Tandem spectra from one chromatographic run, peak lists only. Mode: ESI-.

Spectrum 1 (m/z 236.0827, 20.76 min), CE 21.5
236.0834:26 204.9409:21 203.9417:13 203.8978:8 178.0401:100 176.0246:87 174.0089:29 162.8937:9 107.9249:14 103.9189:23 91.9301:29 76.9626:8

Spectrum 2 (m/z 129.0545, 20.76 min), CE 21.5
129.0548:37 101.0230:40 99.9245:76 85.0281:100

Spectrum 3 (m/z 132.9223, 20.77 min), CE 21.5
132.9223:21 116.9195:5 115.9194:100 100.9321:8

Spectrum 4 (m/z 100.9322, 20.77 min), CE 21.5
100.9638:1 100.9322:100 100.9247:29 100.8977:1 99.9244:31

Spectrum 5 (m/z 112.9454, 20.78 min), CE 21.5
68.9943:100

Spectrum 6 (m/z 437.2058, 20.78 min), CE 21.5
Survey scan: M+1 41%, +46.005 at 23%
391.2484:3 380.2795:2 359.7392:2 223.0642:2 112.9842:100 90.0369:2 68.9942:8 68.9398:67 59.8898:2 53.9348:2

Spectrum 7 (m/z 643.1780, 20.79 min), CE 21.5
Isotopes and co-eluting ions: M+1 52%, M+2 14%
466.2976:4 361.7692:4 158.9746:100 115.9194:40 100.9322:18 95.0569:4 86.9114:4

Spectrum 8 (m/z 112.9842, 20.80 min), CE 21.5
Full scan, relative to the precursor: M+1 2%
112.9843:9 68.9943:100

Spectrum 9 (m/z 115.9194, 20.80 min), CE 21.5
115.9194:100 99.9244:10

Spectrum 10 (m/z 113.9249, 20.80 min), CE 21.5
113.9249:100 97.9300:13 69.9976:50 68.9943:59 59.0488:2

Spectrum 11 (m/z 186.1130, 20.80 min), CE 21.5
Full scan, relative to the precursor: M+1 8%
186.1128:100 158.8921:25 143.0700:3 142.8973:19 141.9037:5 139.8882:6 138.9468:2 125.0959:58 61.9648:3

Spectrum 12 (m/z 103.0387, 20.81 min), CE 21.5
103.0387:27 100.9245:33 99.9243:18 59.0486:25 57.0331:100

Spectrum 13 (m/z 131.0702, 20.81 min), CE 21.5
131.0702:25 113.9249:100 113.0234:6 99.9245:37 98.9377:5 87.0437:31 85.0645:14

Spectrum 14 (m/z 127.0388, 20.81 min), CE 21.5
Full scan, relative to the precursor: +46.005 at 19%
127.0389:31 105.8524:19 83.0490:68 71.0650:100 58.9738:16

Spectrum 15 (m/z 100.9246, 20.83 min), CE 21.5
101.0227:1 100.9621:1 100.9322:100 100.9246:34 100.8988:1 99.9243:33

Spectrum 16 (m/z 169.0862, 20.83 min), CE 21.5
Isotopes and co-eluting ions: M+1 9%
169.0862:41 141.0907:5 125.0959:100 125.0598:6 97.0646:5 71.0487:9

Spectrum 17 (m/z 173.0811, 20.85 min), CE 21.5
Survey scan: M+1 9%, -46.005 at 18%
173.0811:100 161.0140:2 156.8935:5 129.8782:17 129.0909:4 129.0546:4 127.1109:4 127.0749:3 116.9273:10 115.9195:6 112.0834:3 111.0802:53 99.9243:11 70.9109:8 70.9069:5 59.0123:9

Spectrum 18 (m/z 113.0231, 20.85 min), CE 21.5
68.9943:100

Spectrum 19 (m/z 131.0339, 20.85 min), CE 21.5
131.0339:19 113.9250:100 99.9242:45 98.9376:7 87.0436:61 85.0644:17

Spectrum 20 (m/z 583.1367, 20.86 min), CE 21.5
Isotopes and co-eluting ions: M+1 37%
340.3358:11 238.2656:10 144.9223:100 115.9194:67 100.9320:25 84.8842:8 71.0149:47

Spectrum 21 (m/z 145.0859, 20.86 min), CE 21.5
145.0858:4 116.9273:3 116.9197:12 115.9194:100 101.9324:8 101.0594:5 100.9322:67 99.9245:7 83.0486:5

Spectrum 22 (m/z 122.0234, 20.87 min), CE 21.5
122.0234:100 94.0283:41 69.9936:7

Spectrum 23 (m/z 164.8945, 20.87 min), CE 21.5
164.8956:100 137.0232:4 121.0476:4 121.0283:18 93.0333:5 90.0482:3

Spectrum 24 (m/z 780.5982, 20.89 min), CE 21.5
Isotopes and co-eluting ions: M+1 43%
112.9843:100 70.2684:12 68.9943:11

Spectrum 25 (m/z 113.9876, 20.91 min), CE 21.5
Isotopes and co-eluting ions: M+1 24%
113.9877:16 97.9301:12 69.9976:85 68.9943:100 59.0486:4 57.0331:3

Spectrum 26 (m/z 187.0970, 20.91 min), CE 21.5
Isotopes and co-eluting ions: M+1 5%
187.0971:100 169.0868:3 159.8929:23 158.8920:17 143.8978:15 142.8973:12 126.0993:3 125.0960:49 115.9193:4 99.9243:2 97.9304:1 59.0123:2

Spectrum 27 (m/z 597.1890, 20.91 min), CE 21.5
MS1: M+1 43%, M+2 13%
294.8552:2 158.9745:100 133.9810:2 115.9194:46 112.9846:14 100.9323:19 50.0439:2

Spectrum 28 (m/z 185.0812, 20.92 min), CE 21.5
185.0814:50 156.8938:100 141.9039:7 141.0911:61 140.8987:74 139.8889:9 138.8896:9 127.8876:6 125.0958:22 123.0810:9 111.8937:5 110.9569:6 97.0648:6

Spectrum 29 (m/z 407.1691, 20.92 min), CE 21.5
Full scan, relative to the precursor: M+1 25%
363.0838:6 305.0726:6 270.3033:6 112.9843:100 68.9944:6

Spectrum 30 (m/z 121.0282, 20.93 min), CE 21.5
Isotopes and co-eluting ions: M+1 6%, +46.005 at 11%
121.0282:100 101.6363:2 97.2653:2 94.0283:8 86.5048:2 78.3895:2 69.5602:35 55.6908:2

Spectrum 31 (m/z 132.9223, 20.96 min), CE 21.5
132.9222:18 116.9195:4 115.9194:100 100.9322:8

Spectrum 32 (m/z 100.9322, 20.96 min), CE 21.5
100.9657:1 100.9322:100 100.9247:37 100.9024:1 100.8961:1 99.9244:36

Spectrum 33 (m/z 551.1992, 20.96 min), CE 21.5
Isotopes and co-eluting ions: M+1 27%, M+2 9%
112.9843:100 68.9942:8

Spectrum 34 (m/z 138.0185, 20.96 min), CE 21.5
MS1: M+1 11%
138.0185:100 126.3584:2 108.0206:12 105.7593:2 90.2294:2 88.8606:2 70.3144:22 67.2532:2

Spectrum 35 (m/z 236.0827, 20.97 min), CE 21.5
236.0828:28 204.9403:18 203.9404:16 190.9280:8 178.0399:100 176.0246:74 174.0086:26 145.9292:9 112.9839:10 103.9187:23 91.9298:29 71.0025:15 70.9985:30

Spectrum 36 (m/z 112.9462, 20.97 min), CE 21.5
68.9943:100

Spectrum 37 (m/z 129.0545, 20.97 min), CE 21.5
129.0542:67 101.0232:37 99.9243:54 85.0282:100 84.9836:26 51.9241:26

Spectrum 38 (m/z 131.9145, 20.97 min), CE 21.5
115.9194:100 100.9322:6 99.9247:7

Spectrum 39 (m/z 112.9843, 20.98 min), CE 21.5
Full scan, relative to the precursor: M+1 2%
112.9843:10 68.9943:100

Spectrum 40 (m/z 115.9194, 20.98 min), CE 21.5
115.9194:100 99.9244:11

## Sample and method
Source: Solanum lycopersicum
Mass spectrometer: Thermo Q Exactive Plus Orbitrap
Preparation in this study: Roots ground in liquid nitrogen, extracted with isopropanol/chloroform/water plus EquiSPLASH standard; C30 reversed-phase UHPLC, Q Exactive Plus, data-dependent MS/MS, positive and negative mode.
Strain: Moneymaker
Treatment: control (no waterlogging)
Material: roots
Method: C30 reversed phase, negative mode
Extract: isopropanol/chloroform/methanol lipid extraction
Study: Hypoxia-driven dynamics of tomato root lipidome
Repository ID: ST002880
